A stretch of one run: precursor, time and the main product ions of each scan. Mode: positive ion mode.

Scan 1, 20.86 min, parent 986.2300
773.1111   57 | 789.0126   91 | 808.6016   77 | 809.6861   30 | 847.0828   72 | 861.0277   63 | 868.5535   47 | 878.4569   80 | 879.1939   164 | 928.4827   29 | 935.1443   419 | 950.4705   220 | 951.1593   999 | 968.9030   41

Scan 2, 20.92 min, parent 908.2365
147.0658   38 | 149.0448   96 | 207.0325   72 | 223.0636   200 | 225.0428   111 | 266.9990   262 | 281.0511   465 | 285.0095   262 | 299.0617   200 | 341.0175   446 | 355.0699   999 | 359.0284   202 | 371.1008   44 | 429.0882   98

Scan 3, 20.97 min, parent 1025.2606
808.6799   484 | 908.8648   365 | 910.7401   296 | 922.6679   256 | 940.6946   460 | 941.6408   666 | 943.8169   231 | 944.8267   227 | 966.3637   999 | 967.5863   597 | 968.7126   489 | 993.3411   223 | 1007.6262   288 | 1008.6188   402

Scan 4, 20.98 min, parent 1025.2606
808.7073   471 | 881.6320   365 | 886.9055   397 | 908.7219   748 | 939.7227   999 | 940.7775   721 | 942.6484   525 | 964.7062   491 | 965.5510   418 | 966.6960   849 | 967.5952   553 | 1000.7971   895 | 1006.9264   442 | 1007.7421   511

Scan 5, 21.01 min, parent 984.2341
771.0398   138 | 787.0229   221 | 845.0565   173 | 859.0576   89 | 861.0964   90 | 868.6392   48 | 876.5334   91 | 877.2110   565 | 898.8336   59 | 925.5871   50 | 926.5090   81 | 933.1236   499 | 949.0569   999 | 965.6899   83

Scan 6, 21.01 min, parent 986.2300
773.1330   183 | 787.2814   52 | 789.0081   243 | 798.6651   60 | 846.9537   176 | 863.0715   53 | 877.8229   89 | 879.0682   678 | 927.6495   83 | 935.0342   359 | 948.9319   54 | 950.5472   275 | 951.3095   999 | 969.0352   146

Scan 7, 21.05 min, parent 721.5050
184.1345   999 | 283.8449   243 | 373.1820   271 | 466.3704   141 | 469.4241   184 | 521.3929   144 | 573.7548   381 | 578.1577   302 | 588.3655   393 | 661.4868   233 | 663.5227   839 | 665.6625   144 | 685.3939   289 | 703.7438   518

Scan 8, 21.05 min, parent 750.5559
184.0733   999 | 185.0768   269 | 186.0775   105

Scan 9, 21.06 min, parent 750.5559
184.0281   999 | 185.0750   240 | 186.1092   41 | 449.2868   35 | 625.5521   66 | 626.6055   139 | 663.5848   194 | 664.5621   86 | 690.5516   33 | 691.5331   31 | 692.5643   32 | 715.2711   28 | 732.5823   73 | 733.6318   39

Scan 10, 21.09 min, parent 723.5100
397.2374   21 | 481.2985   20 | 599.4921   95 | 607.3293   66 | 608.4737   77 | 663.3901   518 | 664.4357   999 | 665.3967   21 | 677.8939   36 | 705.4246   202 | 706.5964   47

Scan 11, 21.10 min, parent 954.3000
341.0789   88 | 342.0538   67 | 355.0334   339 | 356.0577   169 | 357.0991   202 | 371.1330   69 | 429.0544   541 | 430.0809   379 | 431.0618   497 | 445.0775   110 | 447.0995   89 | 505.1448   88 | 890.4203   299 | 891.2073   999

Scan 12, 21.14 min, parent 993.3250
685.5175   501 | 831.5137   483 | 853.7227   444 | 874.7217   418 | 877.5433   856 | 905.1108   669 | 907.5631   915 | 933.6066   797 | 934.6055   831 | 935.4915   552 | 957.5681   596 | 963.1066   390 | 975.0366   999 | 975.7853   515

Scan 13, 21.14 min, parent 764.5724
102.1275   999 | 184.0730   47

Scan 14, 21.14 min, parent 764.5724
184.1226   525 | 378.4241   314 | 583.6109   313 | 601.6194   274 | 663.5972   999 | 704.3612   562 | 705.4458   218 | 718.6358   312 | 729.5530   237 | 730.2615   220 | 745.6418   307 | 746.6017   656 | 747.4695   997 | 748.7003   257

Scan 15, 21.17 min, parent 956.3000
343.0656   67 | 355.0123   129 | 356.0107   114 | 357.0328   212 | 358.1696   61 | 429.1568   165 | 430.0809   156 | 431.0548   389 | 432.0724   158 | 433.1058   152 | 505.1743   63 | 507.1310   56 | 891.4235   59 | 893.0907   999

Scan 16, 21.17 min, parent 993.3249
750.6226   307 | 876.6686   459 | 877.5729   602 | 891.4054   460 | 892.0798   276 | 907.0060   832 | 907.9584   419 | 910.5229   946 | 917.7691   319 | 934.4949   424 | 935.6665   686 | 936.9258   999 | 937.7520   332 | 985.4997   413

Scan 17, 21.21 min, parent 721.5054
169.1377   47 | 184.0311   999 | 185.0616   155 | 239.8982   40 | 447.4167   74 | 464.4702   82 | 654.0186   46 | 661.3922   46 | 683.7299   40 | 685.6427   76 | 686.5980   42 | 696.3607   60 | 719.4464   37 | 721.5020   525

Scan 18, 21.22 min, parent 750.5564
183.9759   396 | 544.5937   217 | 609.4595   154 | 626.5511   178 | 663.5058   461 | 664.6157   153 | 689.8028   163 | 690.9642   254 | 691.6061   999 | 692.6233   204 | 707.5729   351 | 714.6133   233 | 732.6447   295 | 733.4636   198

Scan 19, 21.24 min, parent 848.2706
147.0657   41 | 149.0448   85 | 184.0735   76 | 223.0634   126 | 225.0428   66 | 266.9990   233 | 281.0512   319 | 285.0094   237 | 299.0614   159 | 341.0177   430 | 355.0700   999 | 359.0285   182 | 371.1006   50 | 429.0881   94

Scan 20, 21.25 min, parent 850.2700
223.0636   147 | 266.9982   332 | 281.0511   466 | 282.0519   145 | 283.0482   161 | 285.0093   321 | 299.0615   172 | 341.0175   429 | 342.0179   233 | 343.0156   257 | 355.0693   999 | 356.0703   506 | 357.0676   658 | 359.0276   164

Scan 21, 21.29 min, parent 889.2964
184.1560   132 | 506.3679   593 | 507.4609   197 | 508.5287   130 | 528.3499   155 | 582.2548   138 | 604.3328   999 | 605.3047   324 | 829.3207   242 | 831.6593   240 | 850.6573   380 | 851.7648   239 | 852.6083   208 | 870.9912   262

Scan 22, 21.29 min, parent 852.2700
355.1123   368 | 356.0926   367 | 357.0272   610 | 371.0442   595 | 372.1047   580 | 373.0377   875 | 374.1315   402 | 375.1294   440 | 431.0756   395 | 447.1057   999 | 449.0292   354 | 766.6602   543 | 767.5952   779 | 792.6652   354

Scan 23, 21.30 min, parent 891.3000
146.8698   37 | 156.0351   37 | 184.0711   41 | 242.0685   34 | 283.2629   999 | 284.2654   138 | 301.2805   40 | 309.2784   870 | 310.2811   114 | 324.1595   36 | 405.8489   35 | 587.1554   37 | 631.2228   43 | 710.2643   35

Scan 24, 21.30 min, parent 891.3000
283.3258   999 | 284.2705   114 | 309.2740   943 | 310.2480   262 | 311.3415   65 | 607.6456   60 | 669.0915   56 | 726.9507   50 | 803.0515   54 | 804.1435   50 | 806.0709   49 | 831.8051   72 | 872.8878   70 | 873.7422   114

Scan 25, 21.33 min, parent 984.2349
766.5664   85 | 767.5429   71 | 771.2454   141 | 787.1348   455 | 845.1458   113 | 875.9286   140 | 877.1307   999 | 921.1255   80 | 925.6626   83 | 933.2049   79 | 949.1339   209 | 965.8499   73 | 967.1015   253 | 968.0530   87

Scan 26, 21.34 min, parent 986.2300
768.6792   78 | 773.1974   88 | 788.2137   117 | 789.2696   378 | 877.3035   161 | 878.5676   412 | 879.1959   999 | 901.6605   97 | 926.6533   108 | 928.7313   154 | 950.7088   105 | 951.3667   136 | 968.0054   165 | 969.2918   227

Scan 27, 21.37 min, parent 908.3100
281.1032   64 | 355.0760   387 | 356.0019   201 | 357.0362   292 | 371.0552   59 | 429.0925   85 | 431.0419   82 | 445.1094   57 | 447.1737   53 | 503.0405   91 | 504.1046   79 | 505.1177   119 | 579.0413   95 | 817.0208   999

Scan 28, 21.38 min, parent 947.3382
663.2032   175 | 768.6790   177 | 828.4218   161 | 834.4969   166 | 858.7081   159 | 861.6899   999 | 862.6633   415 | 886.6351   193 | 887.5593   223 | 888.4924   251 | 889.4564   304 | 896.6950   241 | 928.6364   250 | 930.6498   168

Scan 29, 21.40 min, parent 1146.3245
280.9820   101 | 341.0539   46 | 355.0607   234 | 356.1344   74 | 371.1091   60 | 429.0988   365 | 430.0491   214 | 445.1313   65 | 503.2568   188 | 504.1981   36 | 1094.7330   57 | 1110.8390   73 | 1112.1300   999 | 1112.9387   35

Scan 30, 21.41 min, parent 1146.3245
281.0766   123 | 341.0763   227 | 355.0652   560 | 371.0894   104 | 429.1050   636 | 445.1255   111 | 503.1599   273 | 519.1679   90 | 577.1506   79 | 651.1237   56 | 1095.5222   102 | 1109.8629   160 | 1110.8452   681 | 1111.4768   999

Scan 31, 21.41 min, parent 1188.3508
675.6033   789 | 768.6539   563 | 776.8455   327 | 834.6324   461 | 837.3737   713 | 1046.6750   324 | 1049.4294   819 | 1074.0242   345 | 1101.1638   999 | 1101.9435   342 | 1104.9390   535 | 1131.9156   336 | 1139.7670   435 | 1175.8674   453

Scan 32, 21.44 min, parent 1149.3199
328.0344   91 | 355.1013   148 | 356.0664   145 | 357.1059   107 | 429.1871   166 | 430.1580   194 | 431.2452   243 | 432.0936   86 | 447.1701   157 | 505.3431   169 | 1096.5500   78 | 1112.9314   234 | 1113.6780   268 | 1114.3588   999

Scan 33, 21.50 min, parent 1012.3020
147.0657   100 | 149.0448   165 | 221.0841   134 | 223.0634   116 | 225.0431   115 | 237.0791   705 | 266.9988   299 | 281.0508   491 | 285.0094   340 | 299.0615   241 | 341.0174   654 | 355.0697   999 | 359.0281   305 | 429.0883   121

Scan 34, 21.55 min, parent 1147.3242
267.2938   125 | 295.2148   171 | 341.0608   355 | 355.1503   722 | 355.9779   172 | 429.2311   397 | 430.0424   112 | 444.9901   192 | 503.1549   250 | 504.2971   150 | 800.1927   104 | 1110.6080   143 | 1111.6083   438 | 1112.3612   999

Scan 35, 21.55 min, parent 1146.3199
248.9533   40 | 266.9017   49 | 281.0646   146 | 341.0952   163 | 355.0239   278 | 371.1426   82 | 429.1855   596 | 445.2416   217 | 503.0717   346 | 577.1434   109 | 1094.4854   40 | 1108.8783   79 | 1111.1836   999 | 1111.8579   83

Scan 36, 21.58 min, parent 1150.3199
355.0838   192 | 356.0599   173 | 428.9930   99 | 430.0485   173 | 431.1212   192 | 447.3711   128 | 503.0916   158 | 504.2762   152 | 506.1769   121 | 579.6784   71 | 653.4296   49 | 962.2294   106 | 1114.2264   350 | 1115.1897   999

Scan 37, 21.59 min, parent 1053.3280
386.7794   229 | 697.1345   326 | 770.5605   741 | 831.4531   280 | 873.6279   302 | 923.8091   299 | 932.7961   198 | 940.0521   209 | 965.0898   999 | 968.1957   342 | 983.9797   219 | 994.6685   430 | 995.6595   373 | 1035.4749   623

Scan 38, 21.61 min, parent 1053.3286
299.2726   119 | 355.1513   200 | 429.2581   335 | 756.8069   502 | 827.4609   682 | 832.9156   235 | 967.1430   709 | 970.4629   399 | 995.6387   574 | 1037.8119   999 | 1038.5387   534 | 1050.6282   380

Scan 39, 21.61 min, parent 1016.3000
283.0070   184 | 357.0685   221 | 429.0502   213 | 430.0289   214 | 431.0814   554 | 432.1485   166 | 433.0930   166 | 504.1188   178 | 505.1240   456 | 506.0183   203 | 507.0505   172 | 966.4856   494 | 967.2316   999 | 981.1530   390

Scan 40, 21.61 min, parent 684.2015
147.0658   149 | 149.0450   274 | 207.0326   148 | 221.0846   466 | 225.0431   220 | 266.9993   139 | 281.0514   213 | 285.0098   153 | 341.0180   999 | 342.0184   255 | 355.0705   493 | 359.0287   453 | 400.9851   160 | 429.0889   219

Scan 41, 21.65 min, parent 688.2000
342.0491   53 | 343.0344   135 | 344.0444   69 | 345.0116   68 | 355.0755   71 | 356.0896   86 | 357.0825   230 | 358.0678   114 | 359.0622   90 | 429.0868   159 | 430.1242   316 | 431.1035   999 | 432.0904   642 | 433.0733   823

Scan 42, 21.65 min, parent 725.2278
255.1966   156 | 311.3156   936 | 312.3699   335 | 544.4646   754 | 545.6600   170 | 562.5633   518 | 640.3704   219 | 666.2936   263 | 681.5569   999 | 682.6085   502 | 706.6732   235 | 707.7131   460 | 708.6772   656 | 717.2109   168

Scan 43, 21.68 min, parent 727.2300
179.7924   76 | 285.2653   104 | 355.1151   224 | 470.2246   148 | 481.5336   184 | 548.5228   207 | 564.5948   134 | 610.8425   204 | 668.5452   93 | 669.8891   72 | 683.5217   333 | 691.5780   138 | 709.8009   106 | 710.5850   999

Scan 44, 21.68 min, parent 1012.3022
149.0448   155 | 237.0792   814 | 266.9982   286 | 281.0509   531 | 285.0092   301 | 299.0615   233 | 341.0174   661 | 355.0697   999 | 359.0281   293 | 787.3330   306 | 843.3928   468 | 844.3948   276 | 899.4546   357 | 900.4574   234

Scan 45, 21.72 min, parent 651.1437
221.1184   506 | 341.2683   304 | 355.2383   449 | 365.3625   153 | 429.1736   215 | 489.1288   999 | 563.2159   806 | 565.9222   156 | 569.3784   149 | 592.7029   149 | 608.5275   174 | 633.4385   469 | 634.3830   161 | 635.9617   144

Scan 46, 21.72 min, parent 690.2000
343.0890   81 | 344.0154   76 | 344.9939   129 | 357.0401   148 | 358.0254   114 | 359.0258   176 | 360.0096   75 | 430.1255   79 | 431.0498   431 | 432.0674   587 | 433.0765   999 | 434.0459   469 | 435.0608   569 | 690.1979   220

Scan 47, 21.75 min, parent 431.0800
147.0656   138 | 149.0447   259 | 149.0622   51 | 150.0433   32 | 151.0414   109 | 227.0393   25 | 326.9840   80 | 341.0175   173 | 342.0179   148 | 343.0152   999 | 359.0281   88 | 360.0286   67 | 361.0258   432 | 431.0854   25

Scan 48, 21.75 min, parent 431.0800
341.0382   166 | 342.0296   171 | 343.0117   999 | 359.9252   23 | 360.9835   124

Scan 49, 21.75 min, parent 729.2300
104.8536   176 | 107.1097   172 | 143.0835   151 | 175.9607   183 | 215.0730   158 | 327.8808   177 | 333.1822   164 | 339.2877   999 | 340.2929   448 | 358.3194   162 | 366.3211   146 | 368.4439   157 | 581.7701   169 | 616.4409   155

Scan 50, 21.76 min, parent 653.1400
219.1711   277 | 252.1968   194 | 295.0392   274 | 341.2914   255 | 400.2639   193 | 415.0296   178 | 431.3237   231 | 491.1024   186 | 523.4404   273 | 536.7632   202 | 609.7255   425 | 634.7681   999 | 635.6995   913 | 636.4660   297

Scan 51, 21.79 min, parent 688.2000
342.0261   49 | 343.0251   111 | 344.0260   55 | 345.1049   60 | 355.2061   55 | 356.2159   75 | 357.0754   199 | 358.1098   70 | 359.1115   131 | 429.1401   142 | 430.1435   218 | 431.1176   999 | 432.1126   498 | 433.0854   825

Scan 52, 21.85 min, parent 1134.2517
346.6970   329 | 784.7212   999 | 785.8600   426 | 786.7726   788 | 865.6600   200 | 993.4823   782 | 1010.1849   245 | 1011.0995   207 | 1019.6884   230 | 1050.5399   224 | 1074.9675   194 | 1082.3513   261 | 1084.3558   198 | 1100.0795   579

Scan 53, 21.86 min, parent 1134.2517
725.7285   133 | 726.6607   130 | 784.7306   351 | 785.7328   999 | 786.7299   205 | 1018.7414   85 | 1049.6510   81 | 1052.8446   72 | 1075.0562   179 | 1075.9551   75 | 1076.6843   128 | 1081.3647   82 | 1097.7246   105 | 1116.4849   128

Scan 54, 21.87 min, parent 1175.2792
737.2570   350 | 795.4490   566 | 811.3243   354 | 826.8452   369 | 892.3994   533 | 980.2539   322 | 1060.5627   841 | 1072.2626   379 | 1073.5343   354 | 1088.0878   881 | 1091.4008   999 | 1110.9888   384 | 1118.4954   682 | 1140.0588   374

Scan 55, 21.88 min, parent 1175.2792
506.8936   416 | 524.2806   505 | 745.4183   253 | 781.6362   337 | 794.8097   999 | 810.8820   607 | 811.7194   416 | 826.7344   263 | 922.8240   420 | 953.1811   267 | 1085.9994   409 | 1087.0793   515 | 1090.4332   641 | 1115.4835   285

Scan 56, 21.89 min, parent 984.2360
223.0636   284 | 266.9984   321 | 281.0507   566 | 282.0514   191 | 283.0481   135 | 285.0095   317 | 299.0618   238 | 341.0179   576 | 342.0176   220 | 343.0167   203 | 355.0696   999 | 356.0699   431 | 357.0676   434 | 359.0294   213

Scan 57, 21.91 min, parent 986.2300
355.2038   410 | 356.1529   533 | 357.1986   546 | 371.1348   354 | 372.8232   531 | 445.2382   481 | 447.2350   759 | 810.7467   348 | 868.5278   443 | 870.6392   463 | 879.2485   999 | 935.2686   524 | 951.2709   609 | 968.5903   335

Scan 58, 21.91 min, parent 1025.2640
724.7495   373 | 770.6931   555 | 771.5314   999 | 810.7713   846 | 811.5825   395 | 937.0474   553 | 939.6358   446 | 940.6956   408 | 964.6836   551 | 965.8322   442 | 966.5848   818 | 1006.5688   399 | 1007.7446   514 | 1008.9072   380

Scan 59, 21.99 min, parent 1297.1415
1161.0054   24 | 1175.0103   200 | 1191.1595   22 | 1248.4031   32 | 1249.0974   207 | 1263.0387   999 | 1263.9923   26 | 1265.0457   129 | 1281.1105   41

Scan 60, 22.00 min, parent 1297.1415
1159.9841   28 | 1174.1927   182 | 1247.3984   47 | 1248.1039   209 | 1262.0247   999 | 1262.9884   23 | 1264.0406   136 | 1280.0880   44

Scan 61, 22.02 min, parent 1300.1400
1162.9744   24 | 1176.1737   32 | 1177.1093   160 | 1250.6107   35 | 1251.2509   236 | 1265.0829   999 | 1265.8149   54 | 1267.0917   147 | 1282.8481   43

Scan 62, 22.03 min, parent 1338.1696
638.2285   394 | 784.8457   435 | 810.8110   551 | 853.7913   390 | 875.3377   507 | 1176.9869   379 | 1191.7180   999 | 1233.0391   261 | 1237.3848   500 | 1249.3025   760 | 1251.2456   796 | 1279.7024   633 | 1302.8235   362 | 1322.1384   261

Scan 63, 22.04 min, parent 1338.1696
812.7642   454 | 833.7050   347 | 866.3043   341 | 1042.0673   499 | 1087.7987   697 | 1162.0720   394 | 1175.1655   345 | 1176.0298   487 | 1212.1332   520 | 1250.0723   882 | 1252.7407   583 | 1256.3811   999 | 1320.4005   887 | 1322.2256   351

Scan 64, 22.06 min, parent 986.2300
810.6613   32 | 845.9941   45 | 847.1129   253 | 860.2100   61 | 861.0916   269 | 862.3288   47 | 863.1331   149 | 868.6788   31 | 877.1104   70 | 878.1896   186 | 879.1206   999 | 928.5479   30 | 950.9891   21 | 968.7049   41

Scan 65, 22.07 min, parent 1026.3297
281.0512   260 | 282.0830   89 | 341.0231   130 | 355.0732   349 | 356.0776   204 | 371.1494   80 | 429.0779   683 | 430.0889   461 | 445.0663   88 | 446.0759   72 | 503.0742   547 | 504.0781   530 | 963.3646   335 | 964.2627   999

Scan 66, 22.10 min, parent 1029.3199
281.1306   208 | 355.1322   290 | 356.1105   207 | 357.1199   236 | 429.0567   383 | 430.1791   367 | 431.0839   369 | 432.0567   218 | 503.1809   223 | 504.1391   378 | 505.1162   368 | 506.1295   239 | 965.4551   278 | 966.3584   999

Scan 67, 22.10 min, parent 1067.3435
745.6828   627 | 810.6946   447 | 834.7999   253 | 892.0540   516 | 917.2601   210 | 936.4203   239 | 950.6370   624 | 952.4182   665 | 979.3190   293 | 980.2083   742 | 983.1473   364 | 1008.4117   999 | 1031.4854   627 | 1039.1550   557

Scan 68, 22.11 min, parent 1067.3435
367.0020   263 | 807.7362   340 | 838.3461   438 | 905.1274   295 | 917.2104   590 | 928.5803   283 | 949.7104   353 | 979.1465   849 | 991.6202   999 | 1007.3270   358 | 1009.6660   487 | 1035.1278   304 | 1048.8231   747 | 1049.6873   756

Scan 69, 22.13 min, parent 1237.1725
1013.0952   30 | 1027.0365   64 | 1100.0159   34 | 1101.1058   308 | 1114.2726   25 | 1115.0745   202 | 1131.0031   31 | 1189.0250   999 | 1203.0332   746 | 1203.9717   26 | 1205.0557   257 | 1220.4512   50 | 1221.2119   163

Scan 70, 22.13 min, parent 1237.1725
1012.0405   44 | 1026.1299   64 | 1099.1527   87 | 1100.1179   443 | 1113.1217   43 | 1114.1239   294 | 1130.1749   37 | 1187.5095   243 | 1188.1747   999 | 1200.9395   28 | 1202.1173   808 | 1202.9584   30 | 1204.0746   352 | 1220.0298   256

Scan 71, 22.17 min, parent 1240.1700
1014.9254   41 | 1029.1080   39 | 1101.0574   46 | 1101.9763   101 | 1103.0332   423 | 1116.2203   41 | 1117.1476   239 | 1190.3179   234 | 1191.1775   999 | 1205.0269   846 | 1205.8064   41 | 1206.5276   64 | 1207.1802   265 | 1222.9675   191

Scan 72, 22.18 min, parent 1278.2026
388.3865   639 | 1061.0238   302 | 1103.1118   390 | 1140.1141   286 | 1158.8427   573 | 1163.5707   279 | 1176.2394   249 | 1178.0585   753 | 1191.1541   285 | 1194.1187   999 | 1219.0986   518 | 1221.5203   374 | 1243.5643   274 | 1262.1643   281

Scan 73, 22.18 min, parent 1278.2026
654.7493   382 | 696.1158   703 | 833.9403   465 | 892.5864   407 | 925.7726   691 | 968.2788   404 | 974.7707   584 | 1101.8363   352 | 1157.7350   432 | 1190.2822   886 | 1217.7931   901 | 1219.8394   641 | 1242.6212   999 | 1260.1892   429

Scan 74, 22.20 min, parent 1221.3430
281.1832   137 | 355.0098   258 | 357.1846   85 | 371.1727   66 | 429.1753   186 | 430.0722   135 | 431.1166   136 | 445.1255   64 | 503.1569   287 | 504.2538   152 | 505.2173   114 | 1185.3870   76 | 1186.4978   368 | 1187.3013   999

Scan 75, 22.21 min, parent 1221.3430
280.9703   123 | 341.0826   125 | 355.0382   323 | 355.9300   68 | 371.2773   46 | 372.1166   56 | 416.1642   46 | 429.1182   301 | 430.0363   157 | 503.0238   106 | 504.1238   117 | 1170.0127   53 | 1184.8064   128 | 1186.0411   999

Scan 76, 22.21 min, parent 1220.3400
267.0434   45 | 280.9989   182 | 298.9997   53 | 325.0320   54 | 341.0037   125 | 355.0500   301 | 371.1242   76 | 429.0481   529 | 445.1133   90 | 503.1108   285 | 519.2151   52 | 1183.1084   48 | 1184.0049   213 | 1185.0991   999

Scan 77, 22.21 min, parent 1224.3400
266.9365   48 | 341.0464   66 | 355.0439   166 | 356.0754   72 | 357.1190   97 | 429.1442   116 | 430.1213   111 | 431.1427   159 | 432.1144   51 | 503.1862   61 | 504.0852   55 | 818.5461   51 | 1187.5568   95 | 1189.0089   999

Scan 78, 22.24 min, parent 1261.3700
359.1975   44 | 519.1636   90 | 743.1870   311 | 756.9695   63 | 816.2731   372 | 1047.1903   76 | 1099.1415   232 | 1171.1611   84 | 1173.2369   999 | 1210.8728   139 | 1225.7312   139 | 1243.3049   212 | 1246.4998   120

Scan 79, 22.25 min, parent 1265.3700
449.0073   251 | 624.9910   98 | 913.2115   90 | 968.9532   192 | 1043.1907   208 | 1058.6305   471 | 1073.0837   59 | 1089.2097   43 | 1103.2911   322 | 1174.9976   90 | 1177.1379   999 | 1180.9607   39 | 1249.0612   622

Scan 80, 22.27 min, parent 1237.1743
966.9992   32 | 1012.9815   42 | 1027.1337   78 | 1100.0864   69 | 1101.1387   300 | 1114.2850   62 | 1115.1285   297 | 1130.4731   167 | 1131.2383   564 | 1189.1500   999 | 1203.1019   429 | 1205.0898   296 | 1219.6570   28 | 1221.0312   432

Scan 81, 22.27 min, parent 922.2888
147.0657   43 | 149.0448   102 | 207.0327   49 | 223.0637   115 | 225.0432   74 | 266.9988   242 | 281.0509   367 | 285.0094   271 | 299.0615   147 | 341.0175   492 | 355.0700   999 | 359.0283   213 | 371.1016   42 | 429.0884   102

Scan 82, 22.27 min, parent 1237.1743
1012.0766   43 | 1026.1484   71 | 1099.0887   80 | 1100.1331   349 | 1113.3622   77 | 1114.1481   362 | 1129.3615   142 | 1130.1086   612 | 1188.0063   999 | 1200.9092   30 | 1202.1193   462 | 1203.3877   38 | 1204.1992   166 | 1220.0144   432

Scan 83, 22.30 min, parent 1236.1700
1025.1663   91 | 1099.1115   395 | 1112.5280   33 | 1113.2318   390 | 1128.5221   111 | 1129.1796   622 | 1129.8286   28 | 1187.1439   999 | 1201.1233   469 | 1202.6730   77 | 1203.3317   125 | 1218.5526   125 | 1219.2301   314 | 1220.3934   30

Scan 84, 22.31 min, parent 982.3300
281.0631   84 | 340.9932   87 | 355.0383   383 | 356.0796   186 | 357.0474   258 | 371.1324   74 | 429.0554   731 | 430.0688   463 | 431.0671   586 | 505.1741   117 | 727.5162   91 | 728.5166   224 | 890.3941   308 | 891.2480   999

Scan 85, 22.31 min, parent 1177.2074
819.1212   35 | 953.0720   98 | 967.1198   103 | 1040.1865   104 | 1041.0864   476 | 1054.5018   78 | 1055.2507   349 | 1071.1787   85 | 1128.2260   154 | 1129.2145   999 | 1143.1727   52 | 1144.9778   409 | 1160.4031   66 | 1161.1602   483

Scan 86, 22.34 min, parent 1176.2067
952.1193   63 | 966.2341   111 | 1038.9956   38 | 1040.1608   317 | 1053.2816   44 | 1054.2159   324 | 1070.2247   73 | 1128.0466   999 | 1128.7096   53 | 1142.1963   98 | 1142.9681   38 | 1144.1826   348 | 1159.3479   112 | 1160.2754   365

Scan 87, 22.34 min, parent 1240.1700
1029.0393   70 | 1102.1787   42 | 1103.0724   369 | 1116.1378   61 | 1117.1185   286 | 1131.2670   68 | 1132.1472   133 | 1133.1534   523 | 1190.2544   120 | 1191.2003   999 | 1205.1150   452 | 1207.0848   240 | 1222.0887   63 | 1223.0782   398

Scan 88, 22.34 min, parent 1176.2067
831.1453   33 | 951.0644   76 | 965.1884   160 | 1013.8872   34 | 1039.0356   445 | 1053.1403   375 | 1069.2056   121 | 1091.5537   26 | 1127.0702   999 | 1141.3357   65 | 1142.4193   37 | 1143.2130   288 | 1159.0092   435 | 1159.9121   29

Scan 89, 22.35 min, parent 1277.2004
505.2952   135 | 577.1649   117 | 959.2524   76 | 993.7531   88 | 1101.9799   167 | 1116.0487   195 | 1162.6014   230 | 1189.1893   242 | 1189.9628   999 | 1193.0234   99 | 1217.8568   69 | 1222.0878   83 | 1242.2279   273 | 1260.0151   123

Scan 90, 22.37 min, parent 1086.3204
281.0929   146 | 299.1322   93 | 356.1190   277 | 372.3595   105 | 429.1299   151 | 430.0743   220 | 503.1454   153 | 504.2474   240 | 815.4600   162 | 1011.4689   94 | 1022.4650   105 | 1029.9351   97 | 1038.1349   999 | 1052.1060   123

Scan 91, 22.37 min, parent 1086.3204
281.1643   633 | 341.0467   233 | 355.0855   807 | 371.0764   158 | 429.0936   551 | 445.1627   166 | 503.1520   605 | 577.2878   142 | 998.2354   149 | 1028.9412   147 | 1035.4377   334 | 1036.5234   491 | 1037.3478   999 | 1051.2616   329

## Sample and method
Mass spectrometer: LTQ Velos ETD
Study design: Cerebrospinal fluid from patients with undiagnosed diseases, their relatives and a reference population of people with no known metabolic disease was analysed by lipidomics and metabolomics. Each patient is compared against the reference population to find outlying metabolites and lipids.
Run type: pooled QC
Method: LC-MS/MS lipidomics, positive mode
Study: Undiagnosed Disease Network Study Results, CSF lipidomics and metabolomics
